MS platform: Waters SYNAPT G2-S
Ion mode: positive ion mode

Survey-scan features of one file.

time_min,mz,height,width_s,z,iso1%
13.45,759.4405,2.9e3,51,-,-
13.45,833.5231,2.6e3,30,-,-
13.45,123.1167,2.4e3,51,-,-
13.45,526.2881,2.3e3,30,-,-
13.51,461.2619,5.9e3,16,-,-
13.51,520.2775,5.0e3,16,-,-
13.66,311.2565,4.0e3,30,-,-
13.66,807.3447,3.9e3,51,1,69
13.66,807.0801,3.2e3,39,-,-
13.66,808.1062,3.2e3,46,-,-
13.66,808.6500,2.0e3,34,3,92
13.66,759.0900,2.0e3,56,-,-
13.74,597.4817,7.7e3,35,-,-
13.74,807.2349,5.7e3,25,-,-
13.74,808.0425,5.5e3,30,1,28
13.74,575.5007,5.2e3,60,-,-
13.74,807.9210,4.5e3,35,3,76
13.74,806.9187,4.2e3,51,-,-
13.74,807.1308,4.0e3,30,-,-
13.74,808.1891,3.9e3,30,2,148
13.74,808.0883,3.7e3,44,3,74
13.74,808.3626,3.4e3,39,3,171
13.74,830.0499,3.3e3,25,-,-
13.74,808.3000,3.2e3,43,-,-
13.74,808.8512,2.7e3,25,-,-
13.74,808.3931,2.7e3,30,-,-
13.74,759.4791,2.5e3,30,-,-
13.74,758.4973,2.5e3,65,-,-
13.74,676.4499,2.5e3,21,-,-
13.74,808.9971,2.4e3,39,2,121
13.74,807.3092,2.4e3,34,3,113
13.74,807.2637,2.1e3,21,-,-
13.74,806.9978,2.1e3,43,3,123
13.74,807.8549,1.6e3,34,-,-
13.74,550.3243,1.5e3,21,-,-
13.81,175.1477,7.8e3,51,-,-
13.81,702.4657,6.0e3,21,1,51
13.81,807.8227,4.2e3,39,1,47
13.81,808.1420,3.4e3,25,3,93
13.81,808.2053,3.3e3,39,-,-
13.81,414.3347,2.6e3,30,-,-
13.81,806.0633,1.9e3,21,-,-
13.81,829.6157,1.8e3,34,-,-
13.81,844.5876,1.6e3,30,-,-
13.89,828.5957,4.1e3,25,-,-
13.89,807.0155,2.9e3,35,-,-
13.89,807.7267,2.6e3,39,3,138
13.89,807.1044,2.3e3,34,3,114
13.95,808.2668,3.1e3,16,2,79
13.95,807.3748,2.2e3,26,2,106
13.95,809.1222,2.1e3,34,-,-
13.95,807.2752,1.5e3,34,-,-
14.01,748.5083,6.9e3,21,-,-
14.01,410.2338,6.2e3,21,-,-
14.01,828.4756,5.9e3,12,-,-
14.01,283.2619,2.5e3,16,-,-
14.10,520.3729,4.8e3,39,-,-
14.10,611.1813,4.7e3,12,-,-
14.10,718.5343,4.3e3,46,-,-
14.16,425.3228,4.0e3,44,-,-
14.16,647.4538,2.5e3,23,-,-
14.16,807.1877,2.0e3,48,-,-
14.24,840.5377,6.3e3,18,-,-
14.24,671.4972,5.8e3,26,-,-
14.24,811.4640,5.5e3,55,-,-
14.24,369.2960,3.7e3,26,-,-
14.24,788.5415,3.2e3,23,-,-
14.24,683.2541,2.8e3,30,-,-
14.24,617.5106,2.6e3,82,-,-
14.24,832.7016,2.5e3,34,-,-
14.24,536.4030,1.8e3,17,-,-
14.24,807.7898,1.8e3,30,-,-
14.31,667.2809,7.9e3,44,1,32
14.31,810.5224,7.8e3,39,1,53
14.31,704.4834,7.5e3,25,-,-
14.31,641.2663,7.3e3,39,1,30
14.31,772.5042,7.1e3,26,-,-
14.31,817.5863,5.8e3,30,-,-
14.31,829.4988,5.6e3,69,-,-
14.31,510.3530,5.5e3,25,-,-
14.31,627.2897,5.1e3,44,1,35
14.31,822.5934,5.1e3,104,1,48
14.31,707.4595,4.9e3,21,-,-
14.31,763.4635,4.5e3,30,-,-
14.31,743.4555,4.1e3,26,-,-
14.31,473.2975,4.0e3,26,-,-
14.31,756.4801,3.8e3,44,-,-
14.31,819.5140,3.2e3,34,-,-
14.31,826.5251,3.0e3,42,-,-
14.31,719.5357,2.7e3,55,-,-
14.31,842.5582,2.6e3,56,-,-
14.31,836.4972,2.5e3,37,-,-
14.31,790.6189,2.5e3,34,-,-
14.31,842.4980,2.1e3,81,-,-
14.31,776.5223,1.8e3,34,-,-
14.31,815.5739,1.8e3,21,-,-
14.39,666.2676,7.2e3,39,-,-
14.39,601.2737,5.6e3,34,-,-
14.39,684.2000,5.0e3,26,1,68
14.39,387.2835,2.0e3,60,-,-
